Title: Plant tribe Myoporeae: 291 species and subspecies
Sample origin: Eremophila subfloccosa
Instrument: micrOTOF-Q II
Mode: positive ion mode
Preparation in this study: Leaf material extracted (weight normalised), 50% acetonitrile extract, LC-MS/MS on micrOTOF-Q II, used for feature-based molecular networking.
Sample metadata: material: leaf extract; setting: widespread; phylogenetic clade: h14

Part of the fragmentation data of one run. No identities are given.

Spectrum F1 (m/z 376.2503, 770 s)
#mass,Height
57.0708,6
127.0686,7
137.0670,8
208.1617,9
209.1295,45
210.1228,18
218.1302,11
274.1847,11
275.1921,15
292.2000,100
293.1921,67
294.2038,11
302.1860,97
303.1895,23
358.2653,14
359.2322,12

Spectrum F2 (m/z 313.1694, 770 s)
#mass,Height
69.0702,22
83.0838,7
133.0641,6
145.0645,13
147.0799,21
159.0786,35
161.0962,26
171.0802,9
173.0611,10
173.0949,9
177.0564,9
187.0770,10
189.0545,12
191.0691,42
201.1261,7
203.0687,29
205.0861,36
213.0894,7
213.1225,7
215.1411,25
217.0844,17
219.1016,10
231.1009,23
239.1091,13
241.1212,44
245.1181,10
257.1169,7
259.1318,100

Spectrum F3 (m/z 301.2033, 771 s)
#mass,Height
69.0696,15
95.0860,13
107.0835,11
109.1034,14
133.0630,17
147.0795,40
159.0784,27
160.0921,13
161.0604,12
161.0953,100
163.0740,11
173.0927,31
175.0730,16
175.1129,37
183.1171,12
185.0952,31
189.0923,25
189.1326,14
191.1057,18
201.1267,18
209.1294,16
215.1420,94
216.1474,16
227.1415,57
228.1494,12
231.0991,11
241.1581,16
283.2009,13

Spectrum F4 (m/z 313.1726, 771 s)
#mass,Height
69.0690,36
133.0649,15
145.0656,14
147.0801,31
159.0806,50
161.0952,46
165.0540,9
171.0816,11
173.0563,16
173.0945,10
177.0530,15
185.0614,10
187.0753,17
189.0526,21
191.0694,62
203.0708,33
205.0862,41
213.1187,9
215.1420,33
217.0843,27
219.1013,14
227.1064,9
231.1019,34
239.1088,14
241.1202,61
245.1150,20
257.1176,13
259.1319,100

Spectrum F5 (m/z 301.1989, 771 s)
#mass,Height
69.0688,15
81.0695,11
95.0865,11
109.0989,15
133.0679,16
145.0633,11
147.0799,27
159.0804,36
160.0856,14
161.0587,9
161.0956,100
162.0993,13
163.0743,14
171.0772,11
173.0960,25
175.0741,21
175.1108,50
187.1137,12
189.0900,28
189.1254,17
191.1056,19
209.1265,19
211.1465,13
213.1276,17
215.1415,75
216.1447,15
227.1442,48
283.2036,14

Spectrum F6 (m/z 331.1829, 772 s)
#mass,Height
157.1020,3
159.0805,4
171.0841,10
173.0943,5
185.0900,5
187.1068,4
213.1217,4
217.0871,6
229.1620,4
231.1087,12
239.1089,6
241.1240,25
242.1284,5
243.1073,6
253.1189,5
255.1360,10
256.1423,4
257.1149,15
259.1381,9
269.1907,4
271.1312,100
272.1334,27
273.1624,4
313.1776,13

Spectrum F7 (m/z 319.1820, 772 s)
#mass,Height
93.0681,4
147.0773,5
159.0801,3
161.0952,6
175.1172,5
187.1167,4
188.1071,3
189.0525,4
191.0690,4
193.0827,3
201.1244,8
203.0733,5
215.1503,3
217.1161,4
231.1011,7
233.1229,5
245.1086,4
257.1917,9
301.1803,100
302.1789,26

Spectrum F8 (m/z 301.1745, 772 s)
#mass,Height
69.0690,20
81.0688,16
121.0643,15
133.0656,23
145.0623,16
147.0821,28
159.0801,26
160.0879,17
161.0964,100
163.0736,17
173.0975,27
175.0767,26
175.1087,48
177.0872,18
183.1160,14
185.0958,24
187.1080,24
189.0925,35
189.1200,24
191.1062,20
199.1411,14
201.1277,16
209.1338,15
215.1421,86
216.1468,16
227.1412,41
231.0985,14
283.2085,15

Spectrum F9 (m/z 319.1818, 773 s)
#mass,Height
69.0702,4
147.0761,4
175.1113,4
187.0707,4
187.1103,5
189.0547,5
191.0698,4
201.1278,6
215.1446,3
217.0848,4
231.1047,5
257.1869,10
257.2302,3
301.1782,100
302.1841,28

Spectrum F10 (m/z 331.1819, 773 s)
#mass,Height
159.0802,6
171.0760,6
185.1138,4
187.1110,3
197.0976,4
213.1241,5
215.1567,4
217.0863,7
229.1533,4
231.1042,19
239.1062,9
240.1133,4
241.1188,39
242.1299,3
243.1007,6
255.1364,11
256.1403,4
257.1155,15
258.1248,4
259.1302,9
259.1919,4
269.1844,4
271.1313,100
272.1351,29
273.1483,8
295.1683,5
313.1829,12
314.1870,8

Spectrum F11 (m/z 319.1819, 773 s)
#mass,Height
175.0827,3
187.1146,3
189.0577,3
189.1228,6
191.0683,5
217.0874,4
257.1876,7
301.1795,100
302.1841,16

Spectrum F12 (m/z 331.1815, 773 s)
#mass,Height
127.1316,3
159.0762,3
161.0932,4
171.0798,5
173.1007,5
187.1135,3
213.1235,7
215.0703,4
215.1433,6
217.0862,9
231.1107,7
239.1074,14
241.1203,24
242.1264,3
243.1045,6
253.1163,3
253.1512,5
255.1391,9
257.1150,14
259.1281,8
269.1873,6
271.1351,100
272.1361,23
273.1418,10
274.1555,4
313.1697,8
314.1830,5
315.2027,4

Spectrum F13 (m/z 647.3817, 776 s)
#mass,Height
109.1007,8
191.0682,20
192.0703,8
203.0710,7
205.0846,33
206.0892,5
215.1382,6
215.1741,4
219.1001,8
231.1104,5
245.1217,8
259.1304,72
260.1392,10
269.1821,3
297.1860,16
298.1848,5
313.1824,8
315.1924,100
316.1982,25
317.2107,4
331.2009,4
537.3093,4
555.3114,7
593.3644,13
594.3615,6
611.3729,25
612.3676,11
629.3640,6

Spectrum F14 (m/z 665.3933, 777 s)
#mass,Height
191.0691,43
192.0746,6
203.0708,14
205.0849,66
206.0915,7
215.1419,7
217.0863,5
219.1021,23
231.1006,9
245.1170,11
247.1314,5
259.1335,72
260.1369,10
271.2094,5
297.1826,10
315.1946,100
316.1980,19
593.3578,4
611.3638,8
612.3812,3

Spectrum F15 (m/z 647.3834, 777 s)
#mass,Height
109.1097,7
191.0695,25
203.0735,15
205.0857,48
206.1080,13
215.1413,9
217.0910,9
219.0984,20
231.0997,7
245.1151,10
259.1344,100
260.1386,12
273.1440,8
297.1847,40
298.1833,11
315.1962,99
316.1983,33
317.2018,8
555.3009,9
593.3569,38
594.3661,17
611.3802,30
612.3641,20
612.4386,9
629.3792,10
629.4706,7
630.3946,7
631.2595,7

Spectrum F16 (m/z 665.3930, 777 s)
#mass,Height
191.0691,42
192.0752,5
203.0706,14
205.0850,62
206.0909,8
215.1426,9
219.1014,22
231.1015,6
245.1177,9
259.1318,79
260.1348,12
269.1864,4
271.2028,5
297.1832,9
315.1945,100
316.1973,22
593.3608,5
611.3658,5

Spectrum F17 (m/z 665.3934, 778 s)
#mass,Height
191.0705,40
192.0744,5
203.0690,11
205.0856,66
206.0874,10
215.1458,6
217.0851,5
219.1006,25
231.1045,5
245.1169,7
247.1281,6
259.1318,73
260.1349,14
269.1933,3
271.2068,5
297.1838,9
315.1952,100
316.1967,20
593.3611,5
611.3683,5
612.3741,3

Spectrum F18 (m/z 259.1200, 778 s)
#mass,Height
131.0894,9
144.0584,11
145.0645,30
147.0791,13
155.0828,13
157.0564,8
159.0786,46
160.0884,11
161.0891,8
171.0802,45
172.0851,12
173.0961,56
175.1088,7
184.0861,11
185.0547,17
185.0955,21
187.0822,7
189.0549,14
199.0750,30
199.1121,45
203.0701,15
203.1050,15
213.1253,32
214.1314,9
215.1432,14
217.0885,20
241.1227,100
242.1264,28

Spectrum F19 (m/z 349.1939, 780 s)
#mass,Height
69.0725,5
85.0597,6
107.0790,6
147.0814,6
159.0773,7
161.0921,14
175.0701,4
187.0749,11
187.1103,5
189.0563,5
191.0699,18
192.0718,4
202.1323,5
203.0706,8
205.0870,100
206.0902,17
215.1574,7
217.0827,8
219.1031,12
231.1007,18
232.1140,4
241.1217,9
244.2090,5
245.1234,5
246.1244,5
259.1340,12
260.1380,5

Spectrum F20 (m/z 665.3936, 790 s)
#mass,Height
191.0697,34
192.0750,4
203.0704,10
205.0856,59
206.0889,7
215.1416,7
219.1015,20
220.1050,3
231.1023,6
245.1209,8
259.1325,84
260.1370,11
271.2032,5
297.1852,9
315.1949,100
316.1981,18
593.3641,6
611.3765,5

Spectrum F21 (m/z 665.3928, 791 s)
#mass,Height
109.1007,3
191.0694,35
192.0731,4
203.0691,13
205.0854,56
206.0894,6
215.1414,9
219.1011,19
231.1004,6
245.1162,9
259.1324,85
260.1343,13
271.2054,4
297.1833,9
315.1940,100
316.1984,19
593.3640,5
611.3699,5

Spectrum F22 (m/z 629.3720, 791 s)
#mass,Height
69.0696,9
189.0991,9
191.0687,22
203.0697,17
203.1111,8
205.0851,64
215.1383,10
218.0844,7
219.1029,13
243.1292,11
245.1170,21
256.1387,9
259.1345,100
260.1357,16
271.2018,8
297.1841,36
298.1893,13
315.1943,57
316.1966,20
537.3165,9
593.3599,54
594.3456,17
594.4376,7
595.3707,9
611.3732,35
612.3617,23
613.3574,8
629.3740,12

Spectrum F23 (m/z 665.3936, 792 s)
#mass,Height
191.0705,36
192.0725,3
203.0705,9
205.0861,55
206.0880,8
215.1431,8
219.1007,19
231.1014,6
245.1175,7
259.1325,85
260.1361,12
271.2034,4
297.1843,9
315.1947,100
316.1983,20
593.3557,7
594.3664,3
611.3688,5

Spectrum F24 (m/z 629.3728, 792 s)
#mass,Height
109.1005,14
191.0670,27
191.1034,10
203.0696,12
205.0828,51
215.1402,6
217.0812,11
219.1020,12
231.0993,10
243.1392,11
245.1187,12
255.1949,6
259.1306,100
260.1368,22
297.1866,41
298.1900,6
313.1775,6
315.1946,50
316.2019,15
538.3230,8
575.3400,6
593.3608,43
594.3682,20
595.3831,9
611.3676,35
612.3764,10
612.4868,6
629.3721,14

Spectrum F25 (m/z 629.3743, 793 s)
#mass,Height
133.0976,9
191.0683,22
203.0754,9
205.0860,56
206.0911,9
215.1462,8
219.1049,12
230.1900,7
231.1010,6
243.1359,8
245.1183,12
259.1316,100
259.2037,6
260.1307,18
297.1854,22
298.1817,11
315.1939,60
316.1909,19
397.2774,8
460.9027,6
575.3427,7
593.3609,36
593.4712,8
594.3733,22
595.3682,7
611.3672,20
612.3804,11
613.3678,6

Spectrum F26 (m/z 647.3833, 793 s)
#mass,Height
191.0719,22
203.0692,10
205.0838,41
206.0842,4
215.1395,13
217.0820,3
219.1039,13
231.1012,3
245.1174,8
259.1344,73
260.1367,18
271.2032,3
297.1855,31
298.1879,7
315.1950,100
316.2019,23
317.1920,3
363.2334,3
537.2903,4
555.3038,9
593.3602,15
594.3386,7
611.3679,16
612.3724,9
612.4647,4
629.3756,7
629.4462,4
630.3957,5

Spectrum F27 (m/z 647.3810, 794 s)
#mass,Height
69.0717,5
191.0708,22
192.0716,4
203.0671,15
205.0853,40
206.0929,5
215.1406,13
219.1003,11
233.1182,5
241.1200,4
243.1362,5
245.1171,16
259.1310,82
260.1351,18
271.1982,4
297.1822,29
298.1925,4
313.1820,7
315.1970,100
316.1985,21
537.2938,4
555.3115,5
575.3483,4
593.3627,17
594.3707,6
611.3677,23
612.3734,13
629.3859,9

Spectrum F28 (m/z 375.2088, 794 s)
#mass,Height
67.0524,21
83.0489,53
84.0550,6
91.0526,5
95.0491,100
113.0960,9
119.0828,8
133.0974,11
135.0800,5
161.0976,8
161.1271,5
165.0945,5
175.1476,7
177.1266,12
191.1397,25
201.1280,41
202.1332,5
219.1282,5
219.1696,8
241.1920,8
269.1997,6
292.2073,8
293.1748,6
297.1894,8
302.1860,13
315.1945,18
316.2062,6
333.2114,7

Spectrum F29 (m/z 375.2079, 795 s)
#mass,Height
67.0546,16
83.0492,69
95.0485,100
95.0850,9
113.0952,14
119.0858,7
121.0948,9
135.0813,7
161.0936,9
161.1317,7
173.1318,11
175.1453,11
177.1311,11
191.1431,13
192.1481,10
201.1289,53
202.1301,16
231.1328,10
233.1587,7
241.1976,8
242.1953,7
269.1903,13
287.2021,7
297.1788,20
302.1810,7
315.1964,24
316.1898,8
316.2309,6

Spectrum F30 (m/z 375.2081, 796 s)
#mass,Height
67.0537,24
83.0488,56
95.0488,100
95.0835,14
96.0507,11
113.0573,8
113.0950,12
119.0853,7
133.1041,9
135.0800,10
163.1514,8
173.1276,9
175.1449,10
191.1441,24
192.1462,8
201.1277,58
202.1280,10
203.1333,7
219.1342,10
233.1503,9
241.1286,7
241.1905,11
269.1907,7
293.1827,7
297.1755,14
315.1996,29
316.2043,8
333.2073,8

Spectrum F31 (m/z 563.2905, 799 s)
#mass,Height
147.0813,3
177.0571,4
189.0888,4
191.0695,16
192.0987,4
203.0667,5
205.0855,7
217.0857,35
218.0951,4
227.1068,4
227.1497,7
229.0790,4
229.1562,17
230.1652,4
239.1039,4
245.1573,4
253.1230,16
255.1362,39
256.1417,8
271.1376,5
273.1481,100
274.1531,14
291.1534,5
509.2748,6
527.2737,14
527.4348,5
545.2829,10
546.3132,3

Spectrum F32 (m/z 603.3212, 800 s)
#mass,Height
109.1002,15
189.0928,15
191.0705,22
205.0896,35
213.0870,18
217.0906,11
229.1133,12
245.1156,16
259.1310,38
273.1491,15
289.1382,12
297.1865,17
313.1816,16
315.1909,37
325.1983,12
353.2105,28
371.2302,21
372.2210,13
381.2417,15
549.3054,35
550.3110,13
567.3065,100
568.3062,37
569.3356,44
570.3384,13
585.3185,38
586.3254,19
587.3334,14

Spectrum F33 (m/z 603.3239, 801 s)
#mass,Height
109.0996,13
189.0921,22
191.0692,11
205.0861,63
206.0862,11
213.0962,16
215.1042,11
229.1189,12
245.1219,21
259.1355,24
273.1549,17
313.1803,12
315.1967,25
325.2171,14
353.2134,39
354.2167,21
371.2184,22
381.2342,11
383.2521,11
549.3056,43
550.2964,14
567.3120,100
567.4618,10
568.3224,51
569.3178,36
585.3198,56
586.3296,23
587.3479,12

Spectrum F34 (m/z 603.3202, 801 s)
#mass,Height
189.0898,11
191.0748,16
205.0842,38
206.0884,12
213.0882,18
219.0983,10
229.0862,13
231.0973,9
243.0946,10
245.1154,12
259.1401,14
313.1779,11
315.1906,20
325.2163,10
335.1942,9
353.2149,42
354.2108,17
371.2202,20
549.3078,24
550.3002,16
551.3265,10
567.3125,100
568.3112,40
569.3167,29
585.3259,44
586.3345,32
587.3344,15
603.3255,12

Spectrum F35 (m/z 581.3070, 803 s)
#mass,Height
189.0555,5
217.0844,24
218.0840,4
229.1601,7
259.1401,3
273.1488,100
274.1482,13
289.1383,3
291.1591,13
292.1652,3

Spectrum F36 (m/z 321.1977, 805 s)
#mass,Height
69.0699,34
70.0725,5
107.0871,5
111.1190,4
147.0818,5
175.0765,21
193.0851,100
194.0904,20

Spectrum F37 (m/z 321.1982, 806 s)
#mass,Height
69.0693,43
111.1161,6
147.0802,9
153.0520,4
173.0614,3
175.0763,16
191.0685,4
193.0862,100
194.0890,13
195.0859,4

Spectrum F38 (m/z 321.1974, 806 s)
#mass,Height
69.0695,45
70.0716,3
111.1166,5
145.0643,3
147.0804,7
175.0761,20
191.0700,5
193.0866,100
194.0891,12

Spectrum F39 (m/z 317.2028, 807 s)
#mass,Height
69.0695,5
105.0697,5
107.0477,15
121.0619,6
133.0633,21
133.0994,4
143.0850,6
146.0721,5
147.0794,23
148.0833,4
149.0567,4
159.0789,12
161.0969,100
162.1016,10
165.0574,7
171.0919,7
173.0557,9
175.1115,7
177.0556,11
187.0744,50
188.0782,7
189.0937,6
191.0690,18
192.0689,6
201.0906,4
205.0865,65
206.0889,7
219.1031,5

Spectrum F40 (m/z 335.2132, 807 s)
#mass,Height
121.0657,4
133.0639,5
147.0812,8
161.0963,36
162.0993,5
165.0554,4
175.1113,5
177.0557,6
187.0755,19
189.0922,4
191.0712,17
205.0861,100
206.0891,10
219.1022,12

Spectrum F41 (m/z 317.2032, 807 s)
#mass,Height
91.0533,4
105.0697,4
107.0486,13
121.0646,8
133.0641,19
134.0697,3
143.0867,7
146.0732,4
147.0813,16
149.0597,4
151.0390,3
159.0802,7
161.0961,100
162.0990,13
165.0542,5
171.0924,3
173.0597,6
175.1103,5
177.0521,12
187.0752,47
188.0792,5
189.0903,5
191.0699,17
201.0888,4
205.0863,65
206.0875,8
219.1007,8

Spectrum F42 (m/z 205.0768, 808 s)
#mass,Height
91.0522,50
105.0705,59
107.0491,100
115.0526,16
116.0639,16
119.0474,14
119.0864,22
121.0651,32
128.0613,68
129.0669,9
131.0472,27
131.0857,51
132.0584,58
133.0658,61
133.1017,17
141.0665,19
143.0825,17
144.0547,18
145.0659,43
146.0720,62
151.0411,13
159.0468,12
159.0816,38
160.0931,9
161.0989,49
169.0714,12
187.0778,75
188.0812,11

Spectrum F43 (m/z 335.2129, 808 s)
#mass,Height
133.0642,4
147.0794,6
161.0962,43
162.0979,5
165.0539,3
177.0546,5
187.0756,17
189.0907,4
191.0700,18
205.0858,100
206.0885,10
219.1011,10

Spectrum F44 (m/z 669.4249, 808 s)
#mass,Height
191.0715,3
205.0856,46
206.0890,5
219.1010,4
317.2101,100
318.2140,20
335.2206,45
336.2244,9

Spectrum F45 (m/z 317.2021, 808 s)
#mass,Height
91.0542,4
105.0693,3
107.0486,11
121.0649,8
133.0647,20
133.0979,4
143.0861,6
146.0719,6
147.0799,20
149.0567,4
151.0396,3
159.0793,7
161.0958,100
162.1008,11
165.0536,5
171.0912,4
173.0587,7
173.0910,3
175.1111,6
177.0526,11
187.0762,45
188.0782,7
189.0915,5
191.0691,22
201.0907,4
205.0858,63
206.0894,10
219.1004,6

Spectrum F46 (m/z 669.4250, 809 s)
#mass,Height
191.0694,4
205.0856,48
206.0890,5
219.1010,4
317.2101,100
318.2130,21
335.2209,46
336.2244,10

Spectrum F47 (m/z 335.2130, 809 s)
#mass,Height
133.0645,4
147.0803,4
161.0965,42
162.0988,4
165.0569,3
177.0529,4
187.0748,16
189.0922,4
191.0688,17
205.0854,100
206.0889,12
219.1000,9

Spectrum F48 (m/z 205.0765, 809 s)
#mass,Height
79.0531,10
91.0535,62
103.0548,12
105.0698,79
107.0495,81
115.0546,27
116.0619,31
117.0675,13
119.0838,24
121.0653,27
128.0620,46
131.0499,37
131.0833,55
132.0581,57
133.0643,61
133.1007,30
141.0697,17
142.0759,10
143.0836,13
144.0563,26
145.0650,31
146.0719,92
159.0431,15
159.0816,45
160.0894,10
161.0968,60
187.0753,100
188.0778,13

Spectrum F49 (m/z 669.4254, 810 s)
#mass,Height
191.0702,3
205.0857,46
206.0897,5
219.1012,3
317.2101,100
318.2140,22
335.2208,45
336.2237,9

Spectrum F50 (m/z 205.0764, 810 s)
#mass,Height
67.0578,10
77.0375,10
91.0544,69
103.0544,19
105.0694,62
107.0481,81
115.0546,26
116.0631,16
119.0875,18
121.0648,30
128.0608,54
129.0683,18
131.0491,26
131.0854,35
132.0566,35
133.0645,61
133.0985,17
141.0703,13
143.0840,23
144.0560,38
145.0660,34
146.0713,73
147.0739,13
159.0791,43
161.0951,59
172.0549,11
187.0754,100
188.0782,11

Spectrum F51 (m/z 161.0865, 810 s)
#mass,Height
65.0406,9
77.0383,22
79.0522,18
91.0521,48
93.0687,9
103.0542,15
105.0443,8
105.0704,64
107.0487,100
108.0634,9
115.0543,11
116.0623,10
117.0684,9
119.0473,10
121.0645,31
121.0982,7
128.0636,16
131.0479,45
131.0911,11
132.0561,76
133.0653,47
133.1304,6
144.0522,12
145.0664,28
146.0692,65
147.0762,6
155.0580,6
159.0747,6
